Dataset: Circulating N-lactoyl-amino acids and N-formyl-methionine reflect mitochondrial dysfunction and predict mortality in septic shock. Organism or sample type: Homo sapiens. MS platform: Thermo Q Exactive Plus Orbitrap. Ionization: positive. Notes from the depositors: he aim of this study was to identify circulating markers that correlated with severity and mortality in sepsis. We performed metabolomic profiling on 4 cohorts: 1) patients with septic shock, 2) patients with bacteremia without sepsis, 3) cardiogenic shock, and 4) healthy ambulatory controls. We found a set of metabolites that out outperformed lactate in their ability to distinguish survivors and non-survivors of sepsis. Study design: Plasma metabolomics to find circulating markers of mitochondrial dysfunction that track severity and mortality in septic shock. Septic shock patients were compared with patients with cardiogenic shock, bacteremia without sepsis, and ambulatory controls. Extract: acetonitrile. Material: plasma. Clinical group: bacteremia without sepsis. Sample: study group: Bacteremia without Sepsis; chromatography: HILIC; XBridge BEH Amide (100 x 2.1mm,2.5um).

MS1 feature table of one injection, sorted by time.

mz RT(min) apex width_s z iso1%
377.028 5.92 4.2e5 8 - -
105.003 5.92 3.8e5 20 - -
269.044 5.92 3.4e5 18 - -
226.999 5.92 3.2e5 20 - -
828.000 5.92 3.0e5 6 - -
757.978 5.92 2.7e5 6 - -
745.622 5.92 2.3e5 33 - -
541.951 5.92 1.9e5 32 - -
364.046 5.94 6.2e5 9 - -
278.944 5.94 4.7e5 36 - -
663.995 5.94 4.0e5 7 - -
351.030 5.94 3.5e5 16 - -
187.009 5.94 3.4e5 28 - -
610.055 5.94 2.8e5 9 - -
118.123 5.94 1.8e5 8 - -
434.984 5.94 1.7e5 25 - -
186.984 5.96 6.3e5 7 - -
282.043 5.96 6.2e5 9 - -
528.052 5.96 3.3e5 8 - -
645.041 5.96 3.3e5 6 - -
446.049 5.96 3.1e5 9 - -
504.997 5.96 2.2e5 9 - -
481.035 5.98 8.5e5 6 - -
232.016 5.98 6.8e5 7 - -
257.009 5.98 5.7e5 7 - -
396.022 5.98 5.0e5 7 - -
422.994 5.98 5.0e5 7 - -
104.999 5.98 4.6e5 24 - -
478.025 5.98 4.1e5 6 - -
560.028 5.98 3.8e5 7 - -
110.071 5.98 3.7e5 8 - -
337.981 5.98 3.3e5 7 - -
727.043 5.98 2.9e5 6 - -
253.999 5.98 2.8e5 10 - -
587.000 5.98 2.3e5 7 - -
809.045 5.98 2.1e5 7 - -
642.031 5.98 2.1e5 7 - -
152.020 5.98 2.0e5 5 - -
128.944 5.98 1.8e5 14 - -
563.038 6.00 6.9e5 7 - -
362.094 6.00 6.8e5 5 - -
341.031 6.00 5.5e5 9 - -
133.061 6.00 5.4e5 9 - -
106.050 6.00 4.4e5 7 - -
296.065 6.00 3.8e5 5 - -
505.036 6.00 3.0e5 9 - -
423.033 6.00 2.8e5 8 - -
587.039 6.00 2.7e5 10 - -
104.976 6.00 2.6e5 30 - -
669.003 6.00 2.6e5 5 - -
973.946 6.00 2.4e5 11 - -
250.102 6.02 7.5e5 6 - -
259.027 6.02 6.3e5 8 - -
155.043 6.02 5.7e5 8 - -
340.991 6.02 5.4e5 8 - -
826.982 6.02 3.1e5 20 - -
332.105 6.02 2.6e5 5 - -
281.009 6.02 2.5e5 7 - -
80.948 6.02 2.0e5 29 - -
106.971 6.02 2.0e5 21 - -
186.976 6.02 1.6e5 8 - -
283.027 6.04 8.0e5 5 - -
520.944 6.04 1.6e5 17 - -
217.082 6.06 8.8e5 7 - -
239.064 6.06 7.9e5 6 - -
128.948 6.06 7.2e5 16 - -
365.030 6.06 3.8e5 5 - -
915.403 6.06 1.3e5 9 - -
885.880 6.08 2.5e5 15 - -
128.961 6.08 2.4e5 20 - -
616.413 6.08 2.2e5 15 - -
102.055 6.08 1.5e5 13 - -
128.905 6.08 1.1e5 7 - -
192.024 6.09 8.7e5 6 - -
738.916 6.09 8.3e5 18 - -
750.896 6.09 8.3e5 16 - -
438.916 6.09 7.4e5 21 - -
656.912 6.09 7.1e5 17 - -
148.060 6.09 5.3e5 6 - -
296.009 6.09 4.6e5 6 - -
627.891 6.09 4.5e5 11 - -
955.903 6.09 4.3e5 15 - -
545.888 6.09 4.2e5 16 - -
140.068 6.09 4.1e5 26 - -
212.972 6.09 3.9e5 36 - -
105.000 6.09 3.1e5 11 - -
451.905 6.09 3.0e5 10 - -
821.420 6.09 3.0e5 20 - -
938.862 6.09 2.4e5 16 - -
967.884 6.09 2.3e5 17 - -
575.411 6.09 2.3e5 9 - -
331.111 6.09 2.1e5 6 - -
135.003 6.09 1.4e5 8 - -
460.015 6.09 1.1e5 5 - -
198.085 6.11 8.8e5 6 - -
615.911 6.11 8.4e5 10 - -
668.893 6.11 8.4e5 18 - -
574.910 6.11 7.5e5 18 - -
779.917 6.11 7.0e5 21 2 59
492.907 6.11 6.7e5 17 - -
943.923 6.11 5.0e5 16 - -
422.885 6.11 4.7e5 9 - -
873.900 6.11 4.6e5 18 - -
302.070 6.11 4.5e5 5 - -
176.103 6.11 4.1e5 6 - -
384.072 6.11 4.0e5 5 - -
739.417 6.11 3.2e5 15 - -
698.416 6.11 3.1e5 17 - -
639.872 6.11 2.6e5 20 - -
400.903 6.11 2.6e5 20 - -
159.076 6.11 2.4e5 5 - -
692.854 6.11 2.2e5 14 - -
762.877 6.11 2.2e5 8 - -
598.871 6.11 2.1e5 7 - -
296.918 6.11 1.9e5 7 - -
493.408 6.11 1.8e5 7 - -
340.882 6.11 1.7e5 6 - -
228.983 6.11 1.7e5 21 - -
874.401 6.11 1.7e5 8 - -
87.055 6.11 1.4e5 9 - -
149.018 6.11 1.3e5 20 - -
182.115 6.13 8.5e5 7 - -
902.921 6.13 6.1e5 21 - -
984.924 6.13 4.0e5 26 - -
333.955 6.13 3.6e5 33 - -
680.874 6.13 2.9e5 10 - -
844.880 6.13 2.8e5 15 - -
803.878 6.13 2.8e5 16 - -
926.882 6.13 2.7e5 16 - -
318.900 6.13 2.4e5 7 - -
774.856 6.13 2.4e5 17 - -
721.875 6.13 2.2e5 6 - -
730.893 6.13 1.8e5 13 - -
463.886 6.13 1.7e5 14 - -
138.013 6.13 1.3e5 17 - -
128.957 6.15 8.0e5 37 - -
586.890 6.15 7.0e5 20 - -
932.444 6.15 3.8e5 10 - -
604.432 6.15 3.8e5 23 - -
770.960 6.15 1.8e5 9 - -
459.921 6.15 1.8e5 13 - -
697.914 6.17 8.6e5 16 - -
820.918 6.17 7.2e5 14 - -
850.441 6.17 5.2e5 13 - -
481.428 6.17 4.2e5 9 2 79
439.925 6.17 4.1e5 18 - -
255.986 6.17 3.7e5 14 - -
469.447 6.17 3.4e5 17 - -
996.904 6.17 3.1e5 23 - -
105.007 6.17 2.5e5 11 - -
973.947 6.17 2.1e5 8 - -
985.427 6.17 2.0e5 11 - -
123.003 6.17 2.0e5 10 - -
768.938 6.17 1.9e5 14 - -
269.034 6.17 1.4e5 17 - -
602.922 6.19 8.1e5 15 - -
518.966 6.19 7.5e5 31 - -
551.450 6.19 7.0e5 28 - -
728.914 6.19 5.6e5 15 - -
646.911 6.19 5.1e5 14 - -
662.974 6.19 4.8e5 7 - -
809.440 6.19 4.7e5 20 2 141
504.887 6.19 4.7e5 20 - -
486.488 6.19 4.5e5 8 - -
867.480 6.19 4.4e5 10 - -
563.431 6.19 4.3e5 15 - -
522.429 6.19 3.9e5 9 - -
862.421 6.19 3.9e5 9 - -
542.927 6.19 3.7e5 22 - -
564.908 6.19 3.3e5 23 - -
706.931 6.19 3.1e5 14 - -
518.014 6.19 2.6e5 14 - -
268.966 6.19 2.6e5 16 - -
761.517 6.19 2.5e5 8 - -
308.990 6.19 2.2e5 11 - -
788.935 6.19 2.1e5 21 - -
253.973 6.19 2.0e5 10 - -
71.657 6.19 1.8e5 16 - -
646.935 6.19 1.7e5 16 - -
600.017 6.19 1.7e5 9 - -
870.936 6.19 1.4e5 7 - -
74.882 6.19 1.2e5 8 - -
674.455 6.21 8.9e5 15 - -
592.451 6.21 8.1e5 9 - -
826.479 6.21 7.8e5 7 - -
931.942 6.21 7.1e5 20 - -
187.007 6.21 6.6e5 34 - -
645.434 6.21 5.9e5 14 - -
797.458 6.21 5.8e5 14 2 58
950.958 6.21 5.2e5 8 - -
768.438 6.21 4.7e5 22 - -
251.983 6.21 4.7e5 33 - -
294.938 6.21 4.5e5 18 - -
686.435 6.21 4.4e5 16 2 56
891.442 6.21 3.8e5 32 2 129
791.897 6.21 3.8e5 20 - -
128.960 6.21 3.7e5 30 - -
442.949 6.21 3.7e5 9 - -
360.946 6.21 3.6e5 14 - -
944.424 6.21 3.3e5 14 - -
